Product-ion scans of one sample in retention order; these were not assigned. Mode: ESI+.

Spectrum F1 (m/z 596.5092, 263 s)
133.0856:32 270.3132:169 284.3282:693 285.1683:81 285.3363:221 299.3080:34 299.3471:29 317.1199:35 495.4906:44 538.4346:54 561.4598:41 579.4883:189 596.5030:999

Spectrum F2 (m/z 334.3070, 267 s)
123.0788:31 124.1192:31 150.0685:26 205.0897:40 299.1603:187 334.3080:999

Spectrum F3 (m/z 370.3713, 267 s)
55.0543:51 59.0641:252 69.0783:57 88.1132:64 109.1020:54 117.0575:111 156.1857:86 227.1415:52 254.2798:82 254.2911:164 258.2053:201 282.3118:307 282.3270:196 310.3087:363 312.3337:425 328.3199:587 334.3485:94 335.3266:141 352.3158:242 352.3520:527 352.3661:437 352.3921:999 353.3348:258 353.3561:97

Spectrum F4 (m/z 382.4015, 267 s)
59.0639:29 71.0507:9 95.0865:25 102.1241:17 103.1292:33 183.1746:109 200.2387:48 312.3268:18 340.3239:6 354.3717:13 364.3234:7 364.3524:39 364.3805:13 364.3945:59 365.3371:7 382.4035:999

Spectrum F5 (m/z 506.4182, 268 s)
59.0658:49 88.1145:342 157.1246:20 159.1151:40 256.9625:76 321.1234:28 377.1874:61 377.2080:31 433.2594:197 488.5023:174 489.3100:52 489.3288:297 506.4201:999

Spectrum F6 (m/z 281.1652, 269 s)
121.0302:45 122.0324:46 149.0224:565 150.0253:753 151.0281:999 205.0819:58 206.0910:86 207.0918:217 281.1642:259

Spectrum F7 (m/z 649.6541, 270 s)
270.3158:101 284.3311:58 311.3039:116 312.3259:999 312.3514:126 312.3718:119 321.3210:159 338.3427:825 352.3542:177 649.6482:570

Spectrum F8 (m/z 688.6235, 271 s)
270.3158:100 298.3456:999 688.6232:710

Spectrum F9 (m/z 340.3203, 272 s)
254.2844:999 280.2997:104 284.2928:49 298.3095:510 305.3141:48 323.3211:85

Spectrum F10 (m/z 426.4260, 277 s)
101.1075:46 123.1133:44 282.3119:130 296.3297:848 298.3059:68 299.3148:34 326.3418:107 327.3487:124 408.3885:53 408.4260:60 409.3872:99 409.4088:345 426.4302:999

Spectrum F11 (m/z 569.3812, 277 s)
97.0775:441 291.1891:24 467.2019:31 552.4220:117 569.3887:999

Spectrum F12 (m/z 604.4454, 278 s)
132.1382:420 326.3412:999 604.4450:719

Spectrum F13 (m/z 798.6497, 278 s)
326.3414:768 361.1947:33 417.2558:62 473.3174:163 798.6519:999

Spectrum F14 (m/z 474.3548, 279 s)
249.0650:125 250.0696:92 305.1288:175 306.1319:235 361.1915:401 362.1952:999 417.2532:140 418.2580:844

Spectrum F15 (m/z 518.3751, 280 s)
249.0609:36 305.1304:91 361.1902:309 417.2535:321 473.3178:733 518.3740:999

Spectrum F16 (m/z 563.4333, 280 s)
88.1156:87 89.1162:60 284.3313:428 285.1674:193 285.3343:339 495.3062:27 563.4265:999

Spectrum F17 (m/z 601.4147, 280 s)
87.0568:325 129.1012:656 133.0843:40 283.2585:58 495.3156:77 584.4611:62 601.4144:999

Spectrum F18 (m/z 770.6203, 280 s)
298.3097:671 361.1939:65 417.2512:66 473.3163:176 770.6218:999

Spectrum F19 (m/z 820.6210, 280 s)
184.0695:25 337.2845:116 338.2644:81 338.2735:25 346.3170:17 346.3498:67 348.3029:51 348.3326:247 385.2794:169 386.2798:213 441.2976:19 495.2835:341 495.3047:226 635.5947:137 635.6097:68 802.5353:26 803.5172:102 820.6292:999

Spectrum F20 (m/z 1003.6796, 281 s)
531.3685:999 531.4074:57 643.3049:63 985.6553:155 1003.6892:209

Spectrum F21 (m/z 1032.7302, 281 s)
88.1124:42 560.4133:999 560.4450:160 623.3201:75

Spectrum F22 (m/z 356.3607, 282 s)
59.0629:429 60.0471:50 114.0909:92 280.2984:336 296.3284:77 298.3096:702 322.3186:101 338.3424:999 339.3444:633

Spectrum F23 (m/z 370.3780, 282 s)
59.0625:347 88.1134:22 227.1242:19 269.1168:16 282.3195:55 282.3451:21 312.3258:176 314.3063:22 314.3376:17 328.3182:17 335.2804:17 352.3600:42 352.3861:42 353.3378:62 370.3752:999

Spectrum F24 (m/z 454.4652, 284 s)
301.1378:49 413.2668:999 419.3886:49 437.4357:879 454.4604:219

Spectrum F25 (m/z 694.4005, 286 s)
74.0978:63 407.2549:23 415.2694:40 579.5347:462 692.1953:26 694.4061:999

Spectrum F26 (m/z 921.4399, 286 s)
300.3250:57 301.1389:168 643.2906:999 921.4498:743

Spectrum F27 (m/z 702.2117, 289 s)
147.0621:17 207.0273:21 223.0653:87 266.9892:18 267.0042:55 281.0520:113 284.3294:39 297.0835:105 315.0890:15 339.0480:23 341.0201:175 355.0706:325 371.1018:369 429.0899:253 445.1235:330 463.1336:50 503.1071:29 643.3087:30 667.1535:74 667.1860:57 702.2131:999

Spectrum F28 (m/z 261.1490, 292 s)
98.9724:999 99.9788:382 139.9981:340 208.1690:966

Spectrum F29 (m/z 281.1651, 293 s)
121.0296:67 149.0227:589 150.0246:979 151.0266:999 206.0872:69 207.0942:159 281.1635:309

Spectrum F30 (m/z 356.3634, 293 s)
58.0686:49 59.0629:999 280.2929:131 280.3035:430 285.2875:76 286.2978:279 298.3153:596 321.3251:49 338.3485:308 338.3752:490 338.3996:84 339.3455:561

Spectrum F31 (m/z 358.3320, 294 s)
59.0656:48 152.0659:52 229.0440:50 256.9619:183 298.3119:88 298.3304:62 299.3130:135 300.3223:177 340.3107:61 340.3270:238 341.0949:999 358.3319:393

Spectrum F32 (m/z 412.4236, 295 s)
59.0624:429 83.0919:43 282.3288:53 284.2909:252 296.3310:338 299.3109:109 338.3769:999 339.3793:87 352.0400:59 354.3706:786 371.2379:121 377.3821:122 394.3409:62 394.3577:234 394.4193:484 395.2705:94 395.3889:504

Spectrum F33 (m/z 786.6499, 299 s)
300.3256:313 375.2082:99 431.2705:170 487.3334:447 786.6511:999

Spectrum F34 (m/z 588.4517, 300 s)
101.1104:22 102.1286:205 299.3658:14 300.3230:155 310.3045:15 310.3428:49 375.2028:27 487.3309:18 588.4465:999

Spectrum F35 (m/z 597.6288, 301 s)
298.3112:999 300.3260:452 597.6281:374

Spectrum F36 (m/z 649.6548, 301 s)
300.3276:240 350.3396:999

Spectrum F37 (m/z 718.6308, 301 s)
300.3250:999 718.6300:771

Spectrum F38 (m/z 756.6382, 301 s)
270.3150:999 300.3153:77 300.3427:403 366.3583:148 366.3834:297 366.4103:509 556.4542:157

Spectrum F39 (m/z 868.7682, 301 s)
300.3227:49 382.4083:50 382.4412:899 569.3551:54 683.6003:44 868.7604:999

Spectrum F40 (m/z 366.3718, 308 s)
88.1131:999 284.2942:45 366.3726:352

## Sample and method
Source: Mus musculus
Study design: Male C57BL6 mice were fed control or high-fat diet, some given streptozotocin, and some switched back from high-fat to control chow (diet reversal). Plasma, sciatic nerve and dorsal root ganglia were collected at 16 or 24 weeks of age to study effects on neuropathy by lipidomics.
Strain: C57BL/6
Material: dorsal root ganglia
Treatment: high-fat diet
Time: 16 weeks of age
Data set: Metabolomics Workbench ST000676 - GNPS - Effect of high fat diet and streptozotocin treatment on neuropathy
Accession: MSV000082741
